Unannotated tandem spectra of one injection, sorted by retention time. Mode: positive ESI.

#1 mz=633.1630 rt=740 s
79.059:17 221.178:7 328.988:7 341.329:7 468.717:10 513.374:5 556.215:6 615.169:7 633.168:999

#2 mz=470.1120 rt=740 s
73.051:17 79.062:22 88.080:30 107.087:27 123.051:15 141.985:21 143.094:15 157.107:17 172.120:72 204.083:23 226.255:19 326.959:17 342.005:17 470.113:999

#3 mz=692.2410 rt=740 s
211.101:39 437.226:22 470.112:999 471.115:229 472.111:99 482.113:35 505.365:35 692.243:30

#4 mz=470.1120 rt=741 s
88.079:17 95.096:17 116.057:126 135.127:18 164.036:12 165.098:20 172.120:89 182.069:19 201.114:15 207.004:21 309.070:16 357.923:17 388.075:13 470.112:999

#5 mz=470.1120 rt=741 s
88.081:26 105.074:24 109.108:35 116.056:93 172.122:98 200.110:24 227.025:14 272.300:20 326.969:28 400.112:15 406.121:15 428.104:29 451.276:15 470.113:999

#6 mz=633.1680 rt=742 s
95.087:30 161.100:12 321.276:13 376.063:14 390.087:15 432.117:10 486.098:10 490.446:10 505.108:12 535.329:14 565.067:12 575.045:11 588.482:16 633.167:999

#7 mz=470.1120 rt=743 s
73.051:11 93.076:17 95.089:12 116.057:60 123.123:13 172.121:69 185.040:11 245.266:24 268.266:10 271.274:11 293.017:13 348.052:23 445.974:10 470.115:999

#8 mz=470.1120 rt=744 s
147.085:7 172.122:48 208.152:9 238.983:11 297.309:13 299.929:8 324.987:11 330.234:8 341.990:8 386.058:19 388.108:11 390.127:8 428.022:21 470.110:999

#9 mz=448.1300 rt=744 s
141.983:96 224.968:59 248.968:39 266.980:97 292.985:91 305.991:71 306.998:62 320.005:52 364.106:159 388.107:124 390.088:155 406.118:999 407.121:259 408.116:166

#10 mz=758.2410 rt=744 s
73.050:58 147.071:336 149.050:191 207.039:144 221.092:273 267.007:112 281.059:999 282.060:171 283.055:64 326.976:217 341.027:479 342.029:92 355.081:66 415.048:75

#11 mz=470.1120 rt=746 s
83.088:9 94.075:13 116.056:71 131.083:10 139.116:8 140.149:10 159.119:9 172.125:39 211.120:12 226.109:11 227.195:16 261.070:11 322.183:11 470.114:999

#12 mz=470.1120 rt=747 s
81.073:29 88.078:14 93.073:23 105.069:19 116.059:38 149.060:11 172.116:25 172.130:23 200.071:14 211.142:19 259.126:10 335.139:14 428.109:16 470.112:999

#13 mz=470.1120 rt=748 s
142.996:12 148.114:20 166.168:8 172.122:37 176.053:11 223.192:28 233.014:7 275.167:7 321.160:34 329.980:7 370.942:8 385.296:9 448.111:11 470.111:999

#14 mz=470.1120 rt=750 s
59.992:15 71.092:25 107.092:14 172.121:56 174.118:16 178.167:10 199.169:14 200.118:16 230.253:11 320.006:18 354.101:12 428.087:20 444.092:16 470.111:999

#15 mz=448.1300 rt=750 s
141.983:79 224.967:48 266.979:126 292.983:101 305.990:75 306.997:59 320.005:55 334.022:44 364.105:169 388.105:133 390.086:167 406.116:999 407.119:251 408.113:147

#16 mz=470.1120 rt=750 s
94.046:20 109.107:19 116.058:13 119.093:15 133.104:9 148.016:15 149.039:10 161.137:21 172.122:20 211.995:11 299.274:9 309.004:10 452.354:10 470.113:999

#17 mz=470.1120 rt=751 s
119.008:8 126.105:8 137.058:32 145.099:25 172.091:9 172.122:34 230.254:12 235.089:8 267.027:9 287.026:11 292.975:30 431.212:12 450.093:31 470.109:999

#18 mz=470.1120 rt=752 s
88.080:18 116.054:34 117.077:13 121.109:27 145.101:28 172.121:53 277.996:10 289.163:11 296.260:15 311.175:14 402.708:13 410.083:12 452.094:12 470.113:999

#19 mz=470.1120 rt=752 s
116.062:24 145.069:7 161.135:14 165.102:10 172.120:15 175.166:8 275.318:8 278.001:8 303.225:7 326.971:13 384.829:10 426.341:8 428.090:21 470.111:999

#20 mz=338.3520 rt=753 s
83.090:26 88.080:151 102.095:114 116.111:36 256.271:999 257.275:198

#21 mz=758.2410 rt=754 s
73.051:69 147.071:330 149.051:204 207.039:148 221.092:271 267.008:109 281.059:999 282.059:175 283.055:69 326.975:239 341.027:493 342.028:86 355.079:68 415.048:85

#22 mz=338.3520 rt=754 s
74.064:23 83.090:29 88.080:156 102.096:112 116.112:25 256.271:999 257.274:200

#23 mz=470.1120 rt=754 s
95.093:10 101.065:9 116.057:17 121.108:7 172.121:39 177.041:16 270.265:8 284.926:10 326.974:22 355.186:8 371.361:10 385.216:8 429.225:10 470.111:999

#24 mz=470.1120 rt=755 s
116.056:21 131.098:15 142.950:12 172.122:62 173.127:13 227.220:8 298.307:10 328.989:20 370.995:14 430.345:19 442.136:14 454.159:9 468.084:8 470.113:999

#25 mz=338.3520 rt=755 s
74.064:24 83.090:34 88.080:137 102.095:94 116.111:27 256.271:999 257.275:198

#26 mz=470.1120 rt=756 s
120.095:6 172.119:30 199.068:7 251.010:6 341.967:6 355.974:25 383.300:9 387.087:13 402.823:6 428.105:7 430.097:7 448.504:6 464.267:20 470.110:999

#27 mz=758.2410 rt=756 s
73.051:67 147.070:359 149.050:221 207.039:163 221.091:311 267.007:120 281.059:999 282.059:202 283.056:78 326.975:254 341.027:504 342.027:131 355.079:92 415.047:87

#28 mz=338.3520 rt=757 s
69.073:34 81.074:44 83.091:47 88.079:133 95.089:60 102.095:87 107.092:20 116.111:42 256.271:999 257.274:151

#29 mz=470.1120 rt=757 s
116.053:11 116.062:8 129.048:21 147.121:14 149.097:8 172.116:17 215.182:7 234.031:9 240.099:8 258.023:16 263.007:17 428.105:13 452.412:12 470.109:999

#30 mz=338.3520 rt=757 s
79.058:62 81.074:54 83.091:91 88.079:134 93.073:48 95.090:93 97.105:43 102.095:78 107.090:51 109.103:37 116.113:43 121.107:64 256.271:999 257.274:160

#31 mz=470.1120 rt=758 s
73.050:17 107.092:22 111.047:20 116.057:69 119.091:35 139.070:15 172.121:29 212.244:31 251.986:13 270.159:17 326.984:19 343.969:40 455.327:22 470.110:999

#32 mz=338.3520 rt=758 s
69.072:51 79.056:59 81.074:100 83.090:63 88.079:104 91.057:44 93.074:111 97.069:53 97.106:62 100.080:42 102.096:63 107.089:60 256.271:999 257.270:159

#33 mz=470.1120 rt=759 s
83.084:14 91.057:13 93.074:21 116.056:51 123.118:12 142.077:14 164.891:13 172.120:83 212.244:16 326.962:19 383.296:14 413.205:22 416.861:17 470.113:999

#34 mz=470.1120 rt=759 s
91.056:14 95.084:11 107.091:26 109.105:58 116.058:59 172.120:38 177.082:16 214.046:16 309.089:16 344.966:12 346.062:12 367.366:17 385.010:11 470.111:999

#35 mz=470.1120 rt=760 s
91.064:11 112.118:11 116.057:19 128.149:13 139.070:12 140.157:20 172.121:43 200.050:17 230.256:26 287.062:14 326.978:18 428.113:18 453.079:21 470.110:999

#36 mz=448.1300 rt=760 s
141.983:99 224.967:52 266.979:110 292.983:87 305.991:71 306.996:56 320.006:47 334.020:48 364.105:141 388.107:128 390.088:156 406.117:999 407.119:241 408.114:134

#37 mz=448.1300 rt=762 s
141.983:91 183.993:49 224.967:58 266.979:112 292.983:100 305.989:69 306.996:62 320.005:44 364.106:141 388.106:130 390.088:161 406.118:999 407.120:259 408.114:167

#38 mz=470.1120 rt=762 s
73.050:25 83.083:21 91.059:60 95.087:24 116.058:161 119.049:20 139.962:23 172.115:77 204.015:26 243.917:31 326.975:101 416.034:18 429.052:20 470.112:999

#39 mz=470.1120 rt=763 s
73.044:37 77.042:22 81.074:36 88.076:28 105.071:36 115.890:22 116.056:177 121.106:23 134.110:25 326.978:83 327.976:22 383.227:32 388.973:19 470.111:999

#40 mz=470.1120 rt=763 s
97.103:39 109.102:31 116.058:67 143.031:39 281.073:25 282.288:25 326.978:174 327.977:70 341.012:36 371.049:23 386.003:81 419.376:27 443.182:33 470.112:999

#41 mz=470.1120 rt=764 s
67.060:31 88.083:28 95.088:31 104.021:38 109.107:36 116.058:100 160.003:43 161.002:35 172.119:70 326.971:159 327.985:30 343.067:111 386.188:34 470.110:999

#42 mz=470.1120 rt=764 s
67.057:34 73.049:39 79.059:41 97.100:55 116.991:64 147.080:40 172.121:113 173.133:91 317.281:46 326.973:174 327.091:42 428.107:42 453.417:39 470.110:999

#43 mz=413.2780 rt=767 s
73.051:163 78.991:112 84.084:102 88.024:174 116.057:804 171.008:121 172.124:114 189.018:218 189.030:136 301.141:179 326.974:999 328.968:139 337.220:128 338.195:84

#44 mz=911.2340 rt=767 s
147.071:6 221.092:7 222.090:5 223.087:5 281.059:6 282.061:5 283.053:6 341.026:8 342.025:7 343.027:11 911.234:999

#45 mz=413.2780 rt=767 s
73.049:242 88.025:119 100.075:94 116.057:999 133.017:210 171.013:151 172.129:114 179.992:94 189.023:777 301.152:403 301.181:119 301.230:106 326.977:601 327.977:282

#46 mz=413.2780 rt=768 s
88.026:155 88.077:72 116.058:172 171.011:237 172.013:56 188.911:72 189.024:999 230.253:69 296.910:59 301.150:664 302.155:216 326.971:240 327.978:138 377.305:55

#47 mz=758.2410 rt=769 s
73.050:68 147.071:339 149.050:186 207.038:151 221.091:288 267.007:104 281.059:999 282.059:197 283.057:66 326.974:247 341.026:485 342.028:117 355.080:83 415.047:75

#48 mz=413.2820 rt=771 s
73.050:381 116.058:402 171.012:283 172.117:241 189.022:909 230.258:287 250.979:314 267.005:756 268.009:252 268.986:210 269.978:175 301.148:999 302.152:290 326.974:512

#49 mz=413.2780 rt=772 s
73.050:549 88.025:233 116.057:357 171.011:239 172.119:520 189.021:672 250.971:414 251.980:194 267.009:359 268.006:430 269.002:254 301.149:500 326.979:999 413.280:297

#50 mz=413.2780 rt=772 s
116.053:131 157.105:95 189.017:170 250.976:384 252.965:88 267.009:426 267.254:90 268.002:397 269.002:205 326.975:999 327.042:115 327.979:301 328.969:293 413.274:544

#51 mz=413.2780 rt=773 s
73.052:675 115.004:120 116.059:264 183.096:132 189.021:587 202.223:156 238.975:110 250.969:148 252.950:192 267.003:604 268.001:150 301.158:108 326.970:999 327.985:322

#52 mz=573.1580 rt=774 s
102.092:6 209.022:6 228.051:9 287.159:7 334.337:13 343.234:7 356.314:6 358.667:7 376.071:7 396.273:7 413.290:6 501.154:6 571.316:8 573.161:999

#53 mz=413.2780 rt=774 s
73.051:412 88.017:78 116.056:370 151.022:111 172.115:83 189.023:154 219.181:72 251.978:103 252.960:70 267.012:79 270.284:78 296.921:67 301.145:98 326.972:999

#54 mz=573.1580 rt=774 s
109.106:8 121.102:25 157.060:11 169.971:14 174.138:27 198.145:9 284.254:10 299.979:10 390.085:12 393.800:8 418.125:10 445.279:10 531.063:9 573.162:999

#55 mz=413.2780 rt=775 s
73.049:228 91.056:111 114.063:107 116.056:225 173.134:90 184.212:102 189.021:209 219.180:199 254.956:183 258.885:156 267.002:128 326.970:999 327.970:327 413.277:194

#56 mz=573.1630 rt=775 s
105.125:13 132.090:13 209.099:12 217.086:12 236.241:31 254.244:13 267.032:14 371.162:12 474.123:25 485.953:24 504.030:15 533.267:14 534.052:24 573.160:999

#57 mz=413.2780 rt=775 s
73.049:180 88.028:229 91.058:137 116.058:472 151.028:82 189.018:97 219.181:119 222.148:74 268.986:65 269.013:56 274.111:67 304.849:89 326.977:999 327.977:286

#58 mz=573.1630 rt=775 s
145.101:27 254.055:15 275.212:19 286.961:19 301.967:15 345.077:15 471.376:22 514.007:16 534.043:36 534.079:21 536.728:16 538.391:16 565.668:34 573.159:999

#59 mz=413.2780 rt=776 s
73.052:249 88.025:108 95.087:110 116.059:522 132.906:212 133.021:106 161.094:123 172.118:119 208.087:136 219.183:522 301.150:230 326.974:999 327.973:195 328.977:165

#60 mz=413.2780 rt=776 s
73.051:242 74.056:69 105.071:87 116.058:350 119.057:82 198.135:90 301.154:73 314.335:106 326.971:999 327.984:159 328.960:70 328.981:82 336.328:82 379.308:99

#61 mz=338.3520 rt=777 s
69.074:555 79.058:454 81.073:719 83.089:999 91.058:363 93.074:977 95.090:921 97.068:375 97.105:729 100.081:341 107.089:523 111.085:266 121.106:567 135.122:300

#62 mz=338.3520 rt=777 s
69.074:554 79.058:486 81.074:699 83.090:999 93.074:904 95.090:893 97.069:414 97.105:818 100.079:332 107.089:681 109.106:337 111.085:303 121.106:475 135.122:327

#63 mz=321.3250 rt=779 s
79.058:178 81.074:314 83.090:150 93.073:190 95.090:387 107.091:176 109.107:235 205.022:191 207.041:160 248.996:999 249.996:318 250.990:190 265.028:671 281.057:400

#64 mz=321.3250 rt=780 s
67.057:153 81.074:300 83.090:218 95.088:468 107.090:165 109.103:153 205.025:154 248.997:664 250.000:156 250.994:194 265.025:999 266.024:307 267.017:288 281.060:517

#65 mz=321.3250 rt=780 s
79.057:423 81.073:471 83.090:340 91.057:203 93.075:366 95.089:807 107.091:264 109.106:193 191.007:176 248.996:999 250.975:271 265.025:964 266.019:298 281.058:577

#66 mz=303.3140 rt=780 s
67.057:178 79.059:532 81.075:461 86.058:163 88.080:197 91.058:999 93.072:574 95.093:487 107.090:321 109.109:136 121.106:158 205.020:230 248.997:539 265.026:309

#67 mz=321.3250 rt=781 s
69.073:497 77.042:307 79.059:239 81.075:655 83.088:380 91.058:196 93.074:487 95.090:952 107.089:416 109.106:303 248.996:999 250.979:236 265.028:666 281.060:320

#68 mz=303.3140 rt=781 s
68.063:130 77.043:232 79.058:694 81.073:464 88.080:425 91.058:860 93.073:999 95.089:670 107.090:537 108.087:117 121.103:223 135.120:335 149.139:148 248.990:250

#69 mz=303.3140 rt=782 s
67.059:327 77.041:130 79.058:619 81.072:419 88.079:166 91.057:635 93.074:999 95.090:330 105.071:134 107.089:270 121.108:216 135.124:141 205.019:186 248.995:391

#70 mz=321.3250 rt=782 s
67.058:313 69.075:224 79.059:402 81.074:591 83.089:394 93.073:431 95.090:999 97.104:322 107.090:334 109.107:274 248.996:951 250.982:290 265.027:992 281.062:639

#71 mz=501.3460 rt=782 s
73.051:68 147.072:205 149.053:76 221.086:39 248.995:90 265.028:192 281.060:325 282.063:93 326.973:231 327.974:77 425.324:76 457.358:67 471.351:40 501.347:999

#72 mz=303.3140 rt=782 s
77.044:113 79.058:146 80.059:106 81.073:485 88.082:146 91.058:375 93.073:999 107.092:371 121.104:284 135.121:144 179.008:104 212.249:118 248.997:342 249.997:120

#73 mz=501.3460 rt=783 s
147.071:49 149.051:29 265.027:48 281.060:155 282.058:24 326.967:47 327.980:19 425.327:91 426.337:38 457.351:35 458.369:33 471.337:45 472.332:23 501.346:999

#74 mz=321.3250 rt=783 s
79.060:188 81.074:215 83.087:205 93.073:184 95.089:402 248.998:999 249.997:312 250.984:309 265.027:510 266.028:184 267.023:167 269.990:171 281.059:623 282.059:211

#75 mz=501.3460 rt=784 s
147.073:23 149.049:29 248.995:11 265.025:22 281.059:59 282.057:15 326.976:33 425.329:89 426.329:24 457.356:39 469.322:16 471.335:124 472.340:34 501.346:999

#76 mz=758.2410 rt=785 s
73.051:83 147.071:375 149.050:232 207.039:186 221.091:345 267.007:131 281.059:999 282.060:239 283.057:77 326.975:291 341.027:516 342.027:139 355.079:95 415.048:90

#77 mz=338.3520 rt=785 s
69.073:504 79.058:339 81.073:565 83.089:999 93.073:850 95.090:658 97.069:561 97.105:720 100.081:283 107.090:462 109.106:295 111.084:307 121.105:347 135.121:460

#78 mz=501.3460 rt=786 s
147.070:57 149.050:39 265.026:43 281.060:80 326.974:64 425.330:73 426.327:20 427.343:16 457.353:67 458.361:17 469.322:16 471.334:130 472.342:22 501.346:999

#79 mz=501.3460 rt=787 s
73.050:26 147.070:40 149.052:27 248.997:17 265.028:61 281.061:112 326.973:48 425.334:72 426.338:16 457.358:82 458.358:22 469.316:31 471.338:67 501.346:999

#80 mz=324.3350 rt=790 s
84.085:17 86.100:502 87.104:22 112.079:13 140.112:17 142.126:22 156.144:27 170.158:10 324.334:999

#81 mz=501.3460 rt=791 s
147.067:46 149.049:22 207.040:18 265.025:51 281.060:92 282.062:23 326.968:42 327.977:18 425.329:81 426.333:22 457.356:129 470.318:18 471.327:30 501.347:999

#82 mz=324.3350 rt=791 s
69.074:10 84.084:19 86.100:452 87.105:25 112.081:10 140.113:9 142.128:26 156.143:21 170.159:13 250.996:11 267.013:10 324.335:999

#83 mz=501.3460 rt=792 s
147.070:50 149.052:28 221.094:18 265.027:61 281.059:148 326.973:34 425.330:153 426.336:34 457.357:100 458.372:18 469.316:30 471.326:37 472.356:18 501.347:999

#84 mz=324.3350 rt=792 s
84.086:13 86.100:464 87.104:15 112.080:10 140.110:15 142.130:27 156.144:23 250.998:14 267.005:9 324.335:999

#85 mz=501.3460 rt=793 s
147.072:49 149.051:26 265.026:49 281.060:213 282.062:37 326.976:34 425.327:120 426.331:46 427.349:26 457.353:83 458.360:24 469.324:27 470.314:21 501.347:999

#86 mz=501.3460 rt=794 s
73.051:49 147.072:60 149.048:37 221.088:34 265.027:52 281.060:73 282.058:38 326.975:80 425.327:103 426.324:46 457.358:66 458.359:29 471.332:29 501.346:999

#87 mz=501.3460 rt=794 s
147.072:41 149.047:75 265.031:60 281.060:188 282.062:54 284.970:26 324.994:25 326.974:60 425.329:125 426.333:34 457.362:52 458.368:50 469.324:31 501.347:999

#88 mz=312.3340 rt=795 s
71.089:7 72.048:45 85.105:6 87.071:6 95.089:8 100.079:28 102.095:58 114.097:9 116.111:100 117.114:10 130.128:31 131.132:7 144.144:10 312.334:999

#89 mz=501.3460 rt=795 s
73.052:78 147.071:339 149.050:101 265.024:77 266.028:53 281.058:465 292.979:53 326.972:180 341.028:52 384.957:97 425.330:116 457.364:109 458.366:55 501.345:999

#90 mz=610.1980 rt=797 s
73.050:281 147.070:386 149.050:257 221.091:586 265.027:140 267.007:999 268.007:228 268.991:412 281.059:715 282.060:177 326.974:218 355.079:383 356.079:128 400.995:377

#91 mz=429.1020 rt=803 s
73.051:313 147.070:521 148.068:71 149.051:282 212.244:302 230.254:999 231.258:157 324.993:325 325.994:76 326.987:74 341.030:126 401.139:76 415.159:445 416.162:143
